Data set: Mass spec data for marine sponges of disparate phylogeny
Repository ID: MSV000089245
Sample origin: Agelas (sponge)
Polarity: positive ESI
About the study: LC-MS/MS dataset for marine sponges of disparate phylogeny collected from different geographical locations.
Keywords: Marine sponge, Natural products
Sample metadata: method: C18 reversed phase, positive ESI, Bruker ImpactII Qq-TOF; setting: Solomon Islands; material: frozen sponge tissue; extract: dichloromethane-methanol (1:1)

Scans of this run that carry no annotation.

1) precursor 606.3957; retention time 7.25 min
peakList <- data.frame(mz = c(137.0823, 138.0662, 249.8499, 251.8479, 253.8459, 268.8747, 280.8744, 322.8847, 456.4519, 472.4625, 589.3864, 590.3864, 604.3965, 606.3967),
  intensity = c(10, 14, 51, 100, 51, 11, 11, 11, 8, 8, 8, 10, 8, 20))

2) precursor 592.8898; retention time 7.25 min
peakList <- data.frame(mz = c(137.0821, 138.0662, 189.1012, 249.8497, 251.8477, 253.8452, 268.8745, 448.4536, 449.4528, 456.4545, 457.4549, 590.3887, 590.8887, 592.8906),
  intensity = c(12, 18, 14, 45, 100, 53, 14, 16, 13, 17, 16, 22, 17, 11))

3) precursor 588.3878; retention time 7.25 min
peakList <- data.frame(mz = c(122.0716, 137.0822, 138.0663, 153.0771, 189.1006, 249.8499, 251.8477, 253.8456, 268.8741, 448.4538, 455.4549, 456.4548, 457.4543, 582.3873),
  intensity = c(12, 12, 14, 11, 13, 56, 100, 39, 16, 16, 12, 22, 12, 12))

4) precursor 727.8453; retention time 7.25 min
peakList <- data.frame(mz = c(134.0710, 148.0869, 149.0899, 160.0868, 161.0897, 177.1133, 179.1290, 191.0931, 425.9570, 427.9544, 429.9509, 693.8224, 695.8224, 697.8209),
  intensity = c(4, 100, 9, 66, 6, 14, 4, 4, 5, 11, 4, 8, 15, 10))

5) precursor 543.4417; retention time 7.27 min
peakList <- data.frame(mz = c(122.0715, 137.0823, 148.0871, 171.9390, 173.9373, 184.1085, 190.1091, 203.1000, 249.8498, 251.8479, 253.8460, 350.1830, 410.0083, 543.4417),
  intensity = c(15, 15, 27, 65, 63, 11, 28, 18, 47, 100, 48, 12, 10, 49))

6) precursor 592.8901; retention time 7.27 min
peakList <- data.frame(mz = c(137.0820, 138.0661, 189.1009, 249.8498, 251.8477, 253.8455, 268.8742, 447.4554, 448.4546, 449.4544, 456.4533, 457.4559, 590.3895, 590.8903),
  intensity = c(12, 15, 20, 42, 100, 50, 14, 10, 20, 12, 13, 11, 22, 15))

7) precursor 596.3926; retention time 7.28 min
peakList <- data.frame(mz = c(136.0502, 137.0822, 138.0666, 148.0871, 249.8500, 251.8479, 253.8463, 268.8748, 280.8746, 449.4537, 581.3860, 582.3890, 583.3902, 596.3913),
  intensity = c(11, 11, 23, 8, 49, 100, 51, 13, 10, 9, 7, 10, 7, 10))

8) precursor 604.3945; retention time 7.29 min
peakList <- data.frame(mz = c(137.0824, 138.0660, 148.0871, 153.0774, 249.8499, 251.8477, 253.8460, 268.8749, 280.8741, 322.8859, 589.3854, 590.3857, 591.3864, 604.3951),
  intensity = c(12, 15, 8, 9, 55, 100, 48, 12, 15, 9, 9, 11, 9, 8))

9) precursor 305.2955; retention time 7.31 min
peakList <- data.frame(mz = c(72.0812, 79.0549, 81.0703, 93.0700, 95.0849, 107.0857, 121.1012, 140.1434, 149.1322, 157.1692, 234.2217, 305.2951),
  intensity = c(9, 6, 9, 7, 3, 11, 4, 3, 7, 5, 6, 100))

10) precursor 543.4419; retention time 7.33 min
peakList <- data.frame(mz = c(122.0716, 137.0824, 148.0870, 171.9392, 173.9376, 190.1085, 203.1001, 249.8499, 251.8482, 253.8455, 410.0070, 410.5058, 411.0063, 543.4417),
  intensity = c(21, 17, 37, 73, 63, 34, 24, 54, 100, 47, 17, 40, 14, 67))

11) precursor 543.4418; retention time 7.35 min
peakList <- data.frame(mz = c(122.0716, 137.0823, 148.0870, 171.9391, 173.9371, 190.1085, 203.1004, 249.8502, 251.8480, 253.8455, 350.1835, 410.0078, 411.5061, 543.4423),
  intensity = c(16, 21, 29, 89, 81, 46, 30, 52, 100, 48, 13, 14, 12, 64))

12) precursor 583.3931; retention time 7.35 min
peakList <- data.frame(mz = c(137.0826, 188.0935, 190.1089, 203.1000, 249.8499, 251.8476, 253.8457, 268.8745, 396.2371, 448.4566, 449.4584, 581.3911, 581.8906, 583.3945),
  intensity = c(10, 8, 16, 11, 48, 100, 47, 14, 10, 11, 11, 17, 7, 37))

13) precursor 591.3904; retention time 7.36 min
peakList <- data.frame(mz = c(136.0504, 138.0661, 153.0769, 189.1006, 249.8495, 251.8476, 253.8456, 268.8744, 448.4550, 449.4536, 456.4532, 457.4543, 589.3892, 591.3891),
  intensity = c(14, 20, 13, 14, 54, 100, 46, 15, 15, 12, 18, 14, 18, 27))

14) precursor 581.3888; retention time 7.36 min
peakList <- data.frame(mz = c(137.0823, 188.0929, 190.1084, 203.0999, 249.8497, 251.8475, 253.8457, 266.8761, 268.8746, 396.2368, 447.4525, 448.4557, 449.4588, 581.3912),
  intensity = c(10, 11, 18, 11, 53, 100, 41, 7, 13, 10, 8, 11, 12, 17))

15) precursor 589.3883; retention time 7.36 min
peakList <- data.frame(mz = c(136.0505, 138.0663, 153.0770, 189.1004, 249.8499, 251.8475, 253.8455, 268.8743, 448.4538, 449.4537, 455.4535, 456.4539, 457.4545, 589.3890),
  intensity = c(13, 16, 11, 17, 55, 100, 47, 16, 14, 13, 12, 19, 14, 19))

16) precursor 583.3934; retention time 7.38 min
peakList <- data.frame(mz = c(122.0712, 137.0820, 188.0934, 190.1083, 203.1005, 249.8497, 251.8475, 253.8454, 268.8746, 396.2367, 448.4558, 449.4586, 581.3923, 583.3942),
  intensity = c(7, 10, 7, 16, 12, 46, 100, 46, 11, 9, 9, 10, 13, 30))

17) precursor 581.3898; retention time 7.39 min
peakList <- data.frame(mz = c(137.0821, 188.0932, 190.1086, 203.1004, 249.8496, 251.8476, 253.8456, 266.8763, 268.8744, 396.2375, 447.4539, 448.4565, 449.4592, 581.3911),
  intensity = c(10, 9, 16, 12, 57, 100, 42, 7, 13, 10, 9, 11, 13, 17))

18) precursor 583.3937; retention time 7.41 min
peakList <- data.frame(mz = c(122.0716, 137.0821, 190.1088, 203.1007, 249.8496, 251.8476, 253.8456, 268.8741, 396.2372, 448.4570, 449.4601, 450.4608, 581.3927, 583.3947),
  intensity = c(7, 9, 16, 11, 47, 100, 50, 11, 11, 13, 12, 7, 12, 30))

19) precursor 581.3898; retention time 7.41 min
peakList <- data.frame(mz = c(137.0823, 188.0928, 190.1083, 203.1006, 249.8496, 251.8475, 253.8455, 266.8771, 268.8743, 396.2364, 447.4545, 448.4573, 449.4583, 581.3911),
  intensity = c(8, 7, 16, 10, 58, 100, 42, 7, 13, 10, 9, 12, 13, 17))

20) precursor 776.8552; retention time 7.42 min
peakList <- data.frame(mz = c(137.0822, 148.0866, 229.1196, 241.1194, 246.1459, 258.1461, 259.1487, 275.1725, 276.1757, 277.1870, 524.0149, 526.0142, 774.8547, 776.8539),
  intensity = c(14, 10, 9, 27, 16, 37, 6, 100, 15, 7, 5, 14, 18, 30))

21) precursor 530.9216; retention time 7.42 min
peakList <- data.frame(mz = c(148.0882, 171.9391, 173.9369, 229.1190, 249.8497, 251.8475, 253.8455, 406.0013, 406.4990, 407.0008, 418.4898, 419.4884, 445.4558, 530.9197),
  intensity = c(7, 60, 59, 6, 46, 100, 46, 7, 19, 7, 17, 14, 9, 18))

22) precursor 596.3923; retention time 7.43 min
peakList <- data.frame(mz = c(137.0818, 138.0662, 148.0874, 189.1006, 249.8499, 251.8477, 253.8455, 268.8745, 448.4532, 449.4534, 464.4569, 582.3871, 593.3942, 593.8935),
  intensity = c(9, 21, 8, 13, 49, 100, 48, 11, 9, 9, 8, 8, 9, 8))

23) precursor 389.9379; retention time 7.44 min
peakList <- data.frame(mz = c(122.0712, 148.0869, 189.1129, 201.1138, 223.8526, 231.1349, 249.8497, 251.8476, 252.8510, 253.8456, 260.1616, 277.1885, 303.1676, 389.9385),
  intensity = c(11, 16, 8, 7, 10, 7, 49, 100, 5, 47, 9, 5, 8, 5))

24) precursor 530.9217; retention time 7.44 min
peakList <- data.frame(mz = c(148.0870, 171.9393, 173.9369, 249.8498, 251.8472, 253.8456, 406.4991, 418.4909, 419.4886, 444.4555, 445.4550, 446.4528, 458.4425, 530.9208),
  intensity = c(6, 60, 59, 44, 100, 48, 16, 12, 12, 7, 8, 7, 6, 17))

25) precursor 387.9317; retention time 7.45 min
peakList <- data.frame(mz = c(122.0713, 148.0870, 189.1132, 201.1135, 221.8548, 223.8528, 231.1344, 241.1197, 249.8498, 251.8477, 253.8457, 260.1619, 277.1885, 303.1673),
  intensity = c(10, 16, 7, 6, 6, 10, 7, 6, 56, 100, 38, 7, 7, 9))

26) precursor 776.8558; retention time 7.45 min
peakList <- data.frame(mz = c(137.0823, 148.0866, 229.1192, 241.1195, 246.1459, 256.1304, 258.1460, 260.1623, 275.1729, 276.1756, 277.1879, 526.0138, 774.8544, 776.8575),
  intensity = c(11, 28, 11, 29, 16, 11, 37, 8, 100, 16, 16, 14, 16, 33))

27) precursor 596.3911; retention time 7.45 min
peakList <- data.frame(mz = c(136.0502, 137.0821, 138.0663, 148.0869, 189.1004, 249.8500, 251.8477, 253.8457, 268.8750, 280.8749, 447.4534, 448.4532, 582.3885, 593.3939),
  intensity = c(8, 9, 20, 9, 15, 49, 100, 49, 13, 8, 8, 10, 9, 8))

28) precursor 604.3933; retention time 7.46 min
peakList <- data.frame(mz = c(137.0822, 138.0661, 153.0775, 249.8499, 251.8480, 253.8454, 268.8744, 280.8749, 450.4502, 456.4501, 588.3820, 589.3820, 590.3826, 591.3860),
  intensity = c(10, 14, 8, 50, 100, 50, 13, 9, 7, 7, 8, 12, 11, 8))

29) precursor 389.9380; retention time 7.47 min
peakList <- data.frame(mz = c(122.0714, 148.0870, 189.1137, 201.1134, 221.8558, 223.8525, 225.8513, 231.1354, 249.8500, 251.8478, 253.8458, 260.1624, 277.1883, 303.1681),
  intensity = c(12, 18, 7, 6, 7, 12, 6, 7, 49, 100, 45, 7, 7, 8))

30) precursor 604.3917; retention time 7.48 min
peakList <- data.frame(mz = c(137.0818, 138.0664, 249.8500, 251.8479, 253.8454, 268.8738, 270.8726, 280.8743, 322.8856, 456.4507, 588.3829, 589.3832, 590.3850, 591.3857),
  intensity = c(8, 14, 44, 100, 48, 10, 7, 9, 7, 7, 7, 10, 9, 8))

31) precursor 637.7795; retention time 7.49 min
peakList <- data.frame(mz = c(198.0774, 210.0773, 251.8479, 276.9956, 278.9938, 288.9957, 290.9936, 355.9145, 357.9121, 359.9105, 367.9142, 369.9122, 371.9103, 637.7798),
  intensity = c(32, 92, 18, 16, 16, 57, 58, 32, 80, 30, 39, 100, 39, 17))

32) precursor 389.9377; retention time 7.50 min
peakList <- data.frame(mz = c(122.0715, 148.0870, 189.1129, 201.1133, 223.8526, 231.1354, 249.8498, 251.8478, 252.8505, 253.8458, 260.1619, 277.1887, 303.1682, 389.9382),
  intensity = c(12, 15, 5, 5, 11, 7, 48, 100, 7, 49, 7, 7, 8, 6))

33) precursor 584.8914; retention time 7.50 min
peakList <- data.frame(mz = c(122.0714, 137.0821, 190.1081, 249.8499, 251.8478, 253.8458, 268.8748, 448.4591, 449.4604, 449.9588, 450.4608, 582.3915, 582.8934, 584.8923),
  intensity = c(8, 12, 12, 46, 100, 50, 13, 13, 21, 9, 13, 20, 13, 10))

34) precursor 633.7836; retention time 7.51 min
peakList <- data.frame(mz = c(120.0557, 121.0632, 198.0775, 210.0774, 249.8498, 251.8477, 276.9958, 287.9881, 288.9957, 290.9941, 355.9144, 357.9120, 367.9141, 369.9122),
  intensity = c(15, 13, 30, 89, 17, 24, 21, 20, 82, 33, 76, 76, 100, 95))

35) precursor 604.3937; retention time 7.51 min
peakList <- data.frame(mz = c(136.0511, 138.0659, 153.0775, 249.8495, 251.8479, 253.8459, 268.8748, 270.8727, 280.8749, 322.8852, 456.4519, 589.3850, 590.3870, 591.3871),
  intensity = c(7, 12, 7, 57, 100, 54, 13, 7, 10, 8, 8, 9, 11, 9))

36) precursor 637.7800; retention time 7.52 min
peakList <- data.frame(mz = c(198.0773, 210.0775, 251.8479, 276.9956, 278.9939, 288.9956, 290.9939, 355.9140, 357.9120, 359.9101, 367.9142, 369.9119, 371.9101, 637.7786),
  intensity = c(32, 95, 19, 18, 17, 59, 59, 31, 79, 31, 40, 100, 38, 17))

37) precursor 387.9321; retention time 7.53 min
peakList <- data.frame(mz = c(122.0714, 148.0867, 189.1128, 201.1136, 221.8540, 223.8530, 231.1355, 249.8499, 251.8475, 252.8510, 253.8457, 260.1616, 277.1884, 303.1672),
  intensity = c(9, 15, 7, 6, 5, 9, 6, 52, 100, 6, 39, 6, 7, 9))

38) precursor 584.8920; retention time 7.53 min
peakList <- data.frame(mz = c(122.0712, 137.0820, 190.1092, 249.8498, 251.8479, 253.8457, 268.8745, 448.4590, 449.4595, 449.9606, 450.4605, 582.3931, 582.8913, 584.8937),
  intensity = c(12, 13, 9, 50, 100, 54, 15, 13, 21, 9, 14, 23, 12, 10))

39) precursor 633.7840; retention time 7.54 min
peakList <- data.frame(mz = c(120.0558, 121.0635, 198.0773, 210.0774, 249.8503, 251.8478, 276.9957, 287.9882, 288.9958, 290.9936, 355.9141, 357.9125, 367.9144, 369.9122),
  intensity = c(14, 13, 34, 94, 17, 26, 25, 22, 84, 34, 79, 75, 100, 94))

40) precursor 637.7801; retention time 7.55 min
peakList <- data.frame(mz = c(198.0774, 210.0774, 251.8481, 276.9956, 288.9957, 289.9895, 290.9937, 355.9141, 357.9121, 359.9100, 367.9139, 369.9122, 371.9100, 637.7793),
  intensity = c(26, 77, 18, 13, 50, 13, 50, 30, 79, 28, 38, 100, 38, 16))

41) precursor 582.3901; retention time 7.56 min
peakList <- data.frame(mz = c(122.0712, 137.0823, 190.1087, 203.1005, 249.8502, 251.8479, 253.8461, 268.8743, 447.4551, 448.4582, 449.4606, 449.9597, 450.4603, 582.3923),
  intensity = c(8, 11, 12, 8, 47, 100, 43, 14, 10, 18, 20, 8, 11, 24))

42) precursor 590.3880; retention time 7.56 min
peakList <- data.frame(mz = c(136.0508, 137.0822, 138.0663, 148.0871, 241.1198, 249.8499, 251.8478, 253.8458, 266.8762, 268.8743, 455.4534, 456.4541, 457.4540, 590.3889),
  intensity = c(11, 9, 19, 11, 9, 51, 100, 46, 9, 16, 11, 18, 12, 24))

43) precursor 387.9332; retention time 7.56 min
peakList <- data.frame(mz = c(122.0718, 148.0871, 189.1132, 201.1138, 221.8554, 223.8532, 231.1352, 249.8499, 251.8477, 253.8459, 256.1299, 260.1620, 277.1882, 303.1677),
  intensity = c(9, 14, 6, 5, 5, 9, 6, 53, 100, 37, 5, 6, 5, 9))

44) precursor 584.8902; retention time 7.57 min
peakList <- data.frame(mz = c(122.0716, 137.0823, 190.1087, 249.8499, 251.8478, 253.8457, 268.8745, 448.4582, 449.4598, 449.9597, 450.4613, 582.3929, 582.8922, 584.8929),
  intensity = c(9, 12, 9, 48, 100, 48, 12, 16, 21, 9, 12, 20, 13, 10))

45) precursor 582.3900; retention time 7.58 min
peakList <- data.frame(mz = c(122.0714, 137.0822, 189.1011, 249.8499, 251.8477, 253.8455, 266.8762, 268.8746, 447.4554, 448.4581, 448.9568, 449.4585, 450.4595, 582.3916),
  intensity = c(9, 11, 10, 51, 100, 45, 8, 15, 11, 18, 9, 19, 11, 22))

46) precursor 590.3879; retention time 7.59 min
peakList <- data.frame(mz = c(136.0502, 137.0823, 138.0664, 148.0867, 153.0771, 249.8496, 251.8476, 253.8458, 266.8762, 268.8741, 455.4538, 456.4539, 457.4531, 590.3884),
  intensity = c(10, 9, 20, 10, 10, 53, 100, 50, 10, 16, 14, 19, 13, 20))

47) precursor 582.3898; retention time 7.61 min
peakList <- data.frame(mz = c(122.0713, 137.0823, 189.1008, 249.8497, 251.8477, 253.8458, 266.8762, 268.8745, 447.4557, 448.4566, 448.9571, 449.4588, 450.4598, 582.3909),
  intensity = c(10, 12, 10, 50, 100, 47, 9, 17, 14, 23, 9, 18, 9, 21))

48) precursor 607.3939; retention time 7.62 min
peakList <- data.frame(mz = c(137.0825, 138.0661, 249.8498, 251.8477, 253.8457, 268.8739, 280.8750, 322.8860, 589.3828, 590.3873, 591.3872, 605.3951, 605.8920, 607.3941),
  intensity = c(8, 13, 47, 100, 51, 11, 9, 8, 7, 10, 10, 8, 8, 11))

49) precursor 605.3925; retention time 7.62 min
peakList <- data.frame(mz = c(137.0824, 138.0660, 153.0768, 249.8497, 251.8478, 253.8455, 268.8742, 280.8742, 322.8849, 456.4501, 589.3822, 590.3864, 591.3876, 605.3943),
  intensity = c(7, 13, 8, 53, 100, 51, 13, 9, 7, 7, 8, 9, 8, 10))

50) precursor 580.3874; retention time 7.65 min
peakList <- data.frame(mz = c(122.0715, 137.0824, 189.1011, 249.8499, 251.8477, 253.8462, 266.8768, 268.8746, 377.1948, 447.4572, 447.9567, 448.4562, 448.9562, 449.4577),
  intensity = c(10, 11, 10, 59, 100, 36, 11, 15, 8, 19, 8, 29, 11, 18))

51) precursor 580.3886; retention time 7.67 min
peakList <- data.frame(mz = c(122.0714, 137.0823, 189.1012, 249.8496, 251.8476, 253.8457, 266.8765, 268.8743, 377.1957, 447.4560, 448.4562, 448.9570, 449.4579, 580.3846),
  intensity = c(10, 10, 9, 58, 100, 37, 9, 16, 7, 18, 30, 10, 20, 7))

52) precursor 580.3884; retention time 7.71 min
peakList <- data.frame(mz = c(122.0711, 137.0825, 189.1006, 190.1086, 249.8498, 251.8476, 253.8459, 266.8766, 268.8743, 377.1951, 447.4554, 448.4561, 448.9572, 449.4569),
  intensity = c(9, 7, 10, 9, 54, 100, 37, 10, 14, 7, 19, 28, 9, 15))

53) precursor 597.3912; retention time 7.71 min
peakList <- data.frame(mz = c(122.0713, 137.0815, 138.0663, 148.0871, 188.0915, 249.8495, 251.8476, 253.8456, 266.8760, 268.8741, 270.8709, 280.8741, 582.3865, 597.3920),
  intensity = c(7, 8, 24, 7, 8, 54, 100, 52, 9, 15, 7, 9, 6, 9))

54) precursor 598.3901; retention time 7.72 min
peakList <- data.frame(mz = c(122.0713, 137.0821, 138.0660, 249.8497, 251.8478, 252.8512, 253.8458, 266.8763, 268.8748, 270.8722, 280.8744, 464.4567, 465.4574, 598.3892),
  intensity = c(7, 8, 22, 52, 100, 7, 51, 10, 17, 7, 7, 7, 7, 12))

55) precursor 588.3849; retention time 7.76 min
peakList <- data.frame(mz = c(136.0508, 137.0821, 138.0663, 148.0862, 249.8496, 251.8478, 253.8457, 266.8759, 268.8741, 455.4529, 456.4528, 456.9532, 457.4555, 585.3943),
  intensity = c(9, 11, 16, 7, 56, 100, 48, 9, 13, 13, 17, 7, 7, 10))

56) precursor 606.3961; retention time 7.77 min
peakList <- data.frame(mz = c(137.0832, 138.0663, 153.0771, 249.8498, 251.8474, 253.8457, 266.8761, 268.8740, 280.8745, 589.3846, 590.3882, 591.3896, 592.3870, 606.3956),
  intensity = c(7, 12, 7, 49, 100, 45, 7, 13, 6, 8, 11, 8, 7, 9))

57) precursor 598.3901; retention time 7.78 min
peakList <- data.frame(mz = c(122.0713, 137.0826, 138.0663, 241.1191, 249.8499, 251.8478, 253.8460, 266.8768, 268.8743, 280.8737, 455.4464, 456.4468, 582.3881, 598.3912),
  intensity = c(7, 7, 15, 6, 49, 100, 48, 7, 14, 6, 7, 6, 6, 10))

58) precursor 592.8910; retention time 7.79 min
peakList <- data.frame(mz = c(136.0506, 138.0662, 148.0868, 189.1008, 249.8499, 251.8479, 253.8456, 268.8746, 270.8724, 456.4535, 457.4531, 590.3902, 590.8904, 591.3901),
  intensity = c(9, 23, 11, 9, 47, 100, 49, 12, 8, 10, 11, 12, 10, 15))

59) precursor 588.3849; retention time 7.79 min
peakList <- data.frame(mz = c(122.0716, 136.0506, 137.0824, 138.0662, 241.1194, 249.8498, 251.8478, 253.8458, 266.8763, 268.8745, 455.4515, 456.4534, 457.4550, 585.3945),
  intensity = c(9, 9, 12, 14, 8, 51, 100, 46, 8, 14, 11, 15, 8, 10))

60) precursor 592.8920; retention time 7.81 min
peakList <- data.frame(mz = c(137.0819, 138.0661, 148.0868, 189.1010, 241.1187, 249.8498, 251.8477, 253.8456, 268.8746, 456.4529, 457.4541, 590.3895, 590.8905, 591.3911),
  intensity = c(8, 25, 12, 9, 10, 47, 100, 48, 16, 10, 9, 12, 9, 15))
